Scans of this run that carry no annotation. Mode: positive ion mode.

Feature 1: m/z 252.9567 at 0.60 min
**over 30%** 198.9306 216.9379 234.9512
**10 to 30%** 154.9590 180.9161 214.9086 217.9424 218.9350 221.9263 230.9274 235.9480 236.9462 252.9573
**up to 10%** 159.0141 174.9923 195.9087 199.9320 212.9052

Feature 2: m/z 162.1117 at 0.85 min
**over 30%** 162.1121
**10 to 30%** 103.0373
**up to 10%** 102.0894 120.9682

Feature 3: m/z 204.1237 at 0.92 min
**over 30%** 145.0508 204.1246
**up to 10%** 134.9974 144.1015 145.1027

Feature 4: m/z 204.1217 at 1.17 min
**over 30%** 204.1226
**10 to 30%** 113.0201 133.0023 139.0305 140.9888 145.0479 168.9985 187.0136
**up to 10%** 110.9798 114.9964 129.1001 134.0141 142.9906 144.0983 151.0181 175.0327 177.0379 188.0224

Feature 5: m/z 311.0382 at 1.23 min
**over 30%** 175.0011 219.0156 237.0277
**10 to 30%** 123.0460 128.9831 129.0247 130.9988 136.0718 146.9929 159.0299 165.0521 173.0113 182.0832 191.0222 193.0005 220.0162 221.0212 255.0385

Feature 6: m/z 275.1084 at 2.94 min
**over 30%** 234.9454 275.1090
**10 to 30%** 180.9445 198.9279 214.9120 216.9427 257.9664
**up to 10%** 152.9524 162.9342 182.9348 198.9587 212.9160 228.9399 230.9191 235.9549 250.9405 252.9542 254.9093

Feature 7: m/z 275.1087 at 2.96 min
**over 30%** 234.9508 275.1075
**10 to 30%** 198.9301 200.9296 216.9375 232.9292
**up to 10%** 152.9472 158.9248 180.9479 194.8938 199.9250 213.9171 214.9223 230.9267 239.9261 252.9673 257.9676 260.9043

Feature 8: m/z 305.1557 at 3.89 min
**over 30%** 263.9048 305.1512
**10 to 30%** 216.9342 227.8851 230.9304 245.8865 281.9210
**up to 10%** 130.0674 134.9388 158.9338 174.0123 206.8976 237.8847 246.8925 264.9076 265.9007 269.9271 284.9084

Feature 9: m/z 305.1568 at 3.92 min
**over 30%** 305.1549
**10 to 30%** 227.8868 245.8985 263.9066 281.9191
**up to 10%** 212.9207 237.8832 239.8733 245.8786 255.8862 265.9027 281.8972

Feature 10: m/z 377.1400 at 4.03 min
**over 30%** 377.1406
**10 to 30%** 261.1291 319.1352
**up to 10%** 162.0939 270.8803 290.0910 299.9026 308.9082 311.8622 320.1526 326.9200 354.8572 355.8555 356.8833 358.8943

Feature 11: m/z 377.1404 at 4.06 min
**over 30%** 377.1407
**10 to 30%** 261.1286 319.1376
**up to 10%** 193.0941 199.1062 255.8589 261.0574 300.9217 320.1187 330.0518 332.8550 337.3920 354.8913 357.8500 374.8912

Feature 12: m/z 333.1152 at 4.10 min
**over 30%** 333.1155
**10 to 30%** 275.1070 294.9157
**up to 10%** 115.0022 129.1054 185.1631 245.0926 258.8853 269.8956 272.8782 276.1157 276.9135 282.8861 286.8941 290.8925 297.8846 312.9203

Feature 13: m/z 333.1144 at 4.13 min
**over 30%** 333.1140
**10 to 30%** 275.1117
**up to 10%** 129.0987 217.0917 269.9129 276.0961 276.9015 290.9080 294.9207 298.9173 299.9121 308.9033

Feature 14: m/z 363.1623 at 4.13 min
**over 30%** 363.1606
**10 to 30%** 305.1589 305.8676
**up to 10%** 110.0625 120.0797 212.9159 217.1138 315.1641 319.8787 329.6797 345.1652 355.1507

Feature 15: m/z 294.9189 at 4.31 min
**over 30%** 158.1137
**10 to 30%** 98.0982 116.0684 136.0722 139.1208 140.9191 151.0816 158.9252 186.1548 200.1649 205.0849 238.1621 244.1920 251.8997 260.9014 267.1780 269.9042 272.9221

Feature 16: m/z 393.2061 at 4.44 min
**over 30%** 393.2097
**up to 10%** 115.0014 145.0194 159.0322 177.0430 201.1319 203.0604 233.0701 277.0959 332.8600 335.0989 350.8675 354.8920 355.6915 372.8860 375.0706 384.8412 391.6790

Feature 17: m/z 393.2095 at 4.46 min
**over 30%** 393.2095
**up to 10%** 102.0363 145.0199 159.0289 160.0347 163.0285 177.0473 203.0407 203.0630 207.0596 233.0578 247.0771 251.0885 278.0572 279.1559 336.8504 356.8833

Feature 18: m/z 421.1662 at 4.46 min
**over 30%** 421.1654
**10 to 30%** 363.1595
**up to 10%** 110.0716 129.1092 147.1091 189.0397 251.0796 257.0508 270.1406 277.0812 290.8838 301.0976 305.1566 309.1376 334.8164 364.1550 365.1660 415.1968

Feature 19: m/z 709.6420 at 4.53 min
**over 30%** 129.1039
**10 to 30%** 106.0480 130.1063 209.0938 213.0867 215.1361 216.1346 226.1127 240.1366 327.1677 344.1320 655.7492 661.5587 707.3427
**up to 10%** 102.0556 318.1126 323.1642 661.3394

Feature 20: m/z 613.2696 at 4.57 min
**over 30%** 437.2371 613.2665
**10 to 30%** 129.1011 438.2414
**up to 10%** 439.2433

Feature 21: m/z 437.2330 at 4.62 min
**over 30%** 437.2355
**up to 10%** 129.1022 145.0170 213.0769 233.0658 242.0814 311.8745 321.1364 322.0865 342.8507 378.8407 379.1356 392.1564 396.8650 414.8572 414.8932 417.8248 435.6559

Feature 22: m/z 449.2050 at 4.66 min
**over 30%** 393.2099
**10 to 30%** 118.0901 130.0788 169.0788 185.1614 186.1188 200.1465 285.1571 346.1568 350.3650 378.8443 389.7031 414.8372 420.1942 428.8440 432.8712 446.2776 447.5207

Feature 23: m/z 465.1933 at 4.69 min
**over 30%** 407.1887 465.1958
**up to 10%** 129.0979 145.0141 189.0291 226.1106 290.9110 299.1020 305.1623 329.8858 341.0940 349.1763 350.1877 408.1881 409.1620 409.1909 428.8315 446.8386

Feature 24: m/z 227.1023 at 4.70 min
**over 30%** 227.1031
**10 to 30%** 145.0111 184.9778 189.0428 205.0894
**up to 10%** 100.9875 124.9933 138.9642 139.9532 152.0625 153.0710 161.0637 163.0260 174.9862 186.9670 191.9437 200.9472 215.0529

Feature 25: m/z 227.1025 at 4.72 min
**over 30%** 227.1031
**10 to 30%** 183.0804
**up to 10%** 100.9892 118.9946 120.9509 145.0170 152.0621 161.0626 163.0259 163.9298 166.9570 184.9708 186.9600 189.0427 191.9361 192.9549 205.0882 207.0508

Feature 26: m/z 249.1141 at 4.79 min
**over 30%** 249.1165
**10 to 30%** 145.0174 189.0488 227.1015
**up to 10%** 113.0408 130.0719 143.0005 163.0290 163.9580 166.0495 172.9602 183.0693 200.9468 205.0836 207.0581

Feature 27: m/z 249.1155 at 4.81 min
**over 30%** 249.1174
**10 to 30%** 145.0154 163.0243 189.0475 227.1041
**up to 10%** 100.9884 130.0731 154.9515 161.0601 167.9119 181.0374 183.0526 183.0761 205.0924 207.0560 209.9400 218.9572 233.0664

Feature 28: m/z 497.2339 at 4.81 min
**over 30%** 495.2398 497.2362
**10 to 30%** 132.0952 237.1275 437.1993 437.2379
**up to 10%** 110.0761 120.0851 155.0847 160.0473 203.1401 220.0925 275.1075 414.0457 438.2231 448.1859 453.2091 470.8442

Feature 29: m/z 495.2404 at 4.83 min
**over 30%** 495.2408
**10 to 30%** 437.2372
**up to 10%** 136.0713 180.1062 185.0373 215.0717 226.0638 238.1508 283.8897 290.1302 313.1559 319.1378 337.2068 343.8080 404.1925 432.1901 438.2421 486.2725

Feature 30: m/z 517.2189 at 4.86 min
**over 30%** 517.2199
**up to 10%** 110.0738 120.0815 155.0830 391.1481 435.9849 443.7688 450.8320 454.9168 455.2143 486.1209

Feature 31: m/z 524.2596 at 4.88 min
**over 30%** 110.0699 129.1007 147.0977 155.0845 159.0918 187.1114 324.1370 398.1891 442.8560 443.2261 455.1959 467.1781 468.6768 498.4916 498.9923 507.4940 521.3038 524.2573

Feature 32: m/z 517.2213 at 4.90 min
**over 30%** 517.2205
**up to 10%** 120.0727 129.0964 136.0787 157.0893 165.0512 183.1472 186.1264 187.1074 217.1192 233.1494 279.0854 298.1660 414.8823 457.8163 486.9252 486.9659 510.2824

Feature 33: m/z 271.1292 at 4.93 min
**over 30%** 271.1299
**10 to 30%** 145.0180 161.0523 207.0550 233.0683
**up to 10%** 118.9986 139.0584 148.0464 189.0463 191.9377 193.0560 212.9210 230.9274 234.9523 242.8882

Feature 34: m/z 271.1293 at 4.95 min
**over 30%** 271.1279
**10 to 30%** 189.0442 207.0513 233.0644 249.1180
**up to 10%** 100.9921 114.9929 143.0014 145.0186 154.0513 161.0632 182.9178 215.0649 219.0749 221.9180 231.0583 242.8982 248.0890

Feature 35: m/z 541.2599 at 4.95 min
**over 30%** 539.2657 541.2627
**10 to 30%** 481.2614 482.2671 498.4985
**up to 10%** 282.0700 350.8788 392.8353 428.8458 446.8601 480.9944 482.2187 498.4520 507.4681 507.5090

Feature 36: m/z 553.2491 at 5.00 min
**over 30%** 553.2505
**10 to 30%** 495.2388
**up to 10%** 129.0975 165.0821 201.1177 211.1432 233.0584 277.0768 277.1051 279.0554 324.0778 437.2272 493.3382 496.2287 547.2820 551.2169

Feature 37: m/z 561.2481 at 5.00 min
**over 30%** 561.2476
**10 to 30%** 245.0637 559.2370 559.2715
**up to 10%** 120.0781 129.1024 141.0945 166.0937 350.4070 423.2277 464.6737 487.2007 503.3007

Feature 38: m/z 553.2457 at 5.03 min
**over 30%** 495.2408 553.2469
**up to 10%** 106.0539 110.0677 136.0698 189.0766 209.0560 215.0419 233.0711 301.1275 437.2254 438.2124 452.2168 495.1335 496.2421 497.2388 507.0089 551.2934

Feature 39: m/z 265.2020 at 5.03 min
**over 30%** 244.1808 265.2025
**10 to 30%** 198.1552 206.1716 235.1748
**up to 10%** 107.0904 123.0852 126.0858 146.1042 180.1392 181.0653 203.0681 205.1653 207.1615 215.1691 234.0851 244.9264 249.0309

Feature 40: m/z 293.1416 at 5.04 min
**over 30%** 293.1433
**10 to 30%** 152.0605 161.0677 207.0484 230.9302 233.0705 260.9191
**up to 10%** 145.0129 146.0731 183.0681 187.0399 189.0449 218.0997 227.0774 251.0749 252.0907 271.1313 277.1035

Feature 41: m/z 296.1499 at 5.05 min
**over 30%** 296.1523
**10 to 30%** 293.1457
**up to 10%** 140.0545 145.0139 159.0267 177.0307 189.0381 204.8671 234.0611 269.9233 285.1047 294.1486

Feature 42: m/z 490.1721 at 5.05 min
**over 30%** 183.0466 225.0913 314.1407
**10 to 30%** 141.0028 149.0497 184.0488 193.1212 315.1434 316.1213 464.8612
**up to 10%** 113.0301 226.0963 260.1526 332.8521 374.8331 410.8527 428.8497 446.8622

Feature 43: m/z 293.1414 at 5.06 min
**over 30%** 293.1428
**10 to 30%** 189.0418 233.0664 269.9185
**up to 10%** 100.9926 145.0169 160.0558 163.0272 170.0541 174.0718 193.9409 207.0518 251.0804 260.9131 269.8956 271.1199 273.0021 277.0999

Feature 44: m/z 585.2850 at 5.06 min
**over 30%** 583.2946
**10 to 30%** 525.2875 585.2868
**up to 10%** 526.2922

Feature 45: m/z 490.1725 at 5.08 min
**over 30%** 183.0456 225.0939 314.1391 490.1762
**10 to 30%** 141.0009 184.0461 315.1439
**up to 10%** 120.0106 185.0379 193.1173 194.1241 226.0841 297.1201 350.8877 351.8726 410.8395 428.8546 446.8621

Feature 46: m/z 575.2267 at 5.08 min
**over 30%** 517.2215 575.2272
**10 to 30%** 518.2258 572.3177
**up to 10%** 201.1319 273.0564 444.2386 572.7399 573.2741

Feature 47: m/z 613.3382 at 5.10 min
**over 30%** 613.3420
**up to 10%** 136.0755 169.0979 187.1013 265.0982 285.0664 348.1975 443.3376 611.2230 611.2747

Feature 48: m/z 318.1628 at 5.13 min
**over 30%** 318.1634
**up to 10%** 258.9092 269.9097 283.8981 288.8981 316.1556

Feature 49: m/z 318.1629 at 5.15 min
**over 30%** 318.1635
**up to 10%** 114.0317 160.0445 180.9493 189.0429 198.9252 207.0561 212.9066 225.0558 232.9346 248.9330 251.0813 251.9202 297.0996 315.6561 316.1139 316.1437

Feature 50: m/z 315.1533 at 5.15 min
**over 30%** 233.0688 315.1552
**10 to 30%** 145.0087 183.0797 189.0474 207.0583 251.0806 258.8981 276.8957 276.9073 277.0883 277.9104 291.0655 293.1519 294.9263 295.9082 303.1405
**up to 10%** 161.0530

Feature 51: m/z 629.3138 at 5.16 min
**over 30%** 627.3157 629.3137
**10 to 30%** 569.2747
**up to 10%** 170.0579 200.1133 217.0881 230.1264 240.1251 522.2305 569.2341 569.3113 581.2445

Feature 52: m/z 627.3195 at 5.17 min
**over 30%** 627.3216
**10 to 30%** 569.3113
**up to 10%** 106.0653 129.1091 159.1003 352.6751 390.1522 488.8742 512.7240 521.4695 558.3095 570.3046 572.3690 595.2588 614.2323 624.7800 625.2636

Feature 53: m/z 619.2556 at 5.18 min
**over 30%** 619.2579
**10 to 30%** 561.2532 616.3032
**up to 10%** 129.0960 541.1202 560.3077 564.2218 579.1572 589.2049 597.7493 615.3406 616.3432 617.3721

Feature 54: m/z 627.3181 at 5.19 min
**over 30%** 627.3187
**10 to 30%** 569.3146
**up to 10%** 129.1008 226.1104 407.1740 422.1749 451.2434 507.5602 570.3217 571.3176 585.2000

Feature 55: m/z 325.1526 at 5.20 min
**over 30%** 325.1528
**up to 10%** 299.9194 304.1287 306.1412 307.1226 322.1352 323.1464

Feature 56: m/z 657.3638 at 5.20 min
**over 30%** 657.3677
**up to 10%** 315.1101 425.2885 426.1670 509.0135 623.2922

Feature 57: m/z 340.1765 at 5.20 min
**over 30%** 340.1775
**up to 10%** 120.0858 160.0320 181.0384 242.9032 245.8628 247.0566 275.8417 286.1593 299.8934

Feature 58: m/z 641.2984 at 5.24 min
**over 30%** 641.2953
**10 to 30%** 583.2885
**up to 10%** 120.0668 141.0667 233.0784 266.1225 387.0510 428.8658 446.8585 523.2522 584.2833 638.2810

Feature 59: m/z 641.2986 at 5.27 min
**over 30%** 641.2985
**10 to 30%** 583.2925
**up to 10%** 201.1220 240.1336 286.1543 387.0476 405.0658 410.8534 430.8498 464.8729 525.2772 537.3035 540.2611 543.2447 584.2869 584.2966 589.8706 634.8557

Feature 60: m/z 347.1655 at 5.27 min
**over 30%** 347.1664
**up to 10%** 224.8836 248.9171 254.8772 262.9280 288.8913 290.8988 303.0779 306.9003 314.1381 344.6659

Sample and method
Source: Homo sapiens
MS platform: maXis
Preparation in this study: Tissue pieces extracted with ethyl acetate:methanol:water (2:2:1), 1 ml/g tissue; 150 µl aliquot dried; LC-MS/MS on maXis high-resolution instrument.
Run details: method: LC-MS/MS, maXis; extract: ethyl acetate:methanol:water 2:2:1; clinical group: cystic fibrosis; material: lung tissue
Dataset: Cystic Fibrosis Lung Tissue
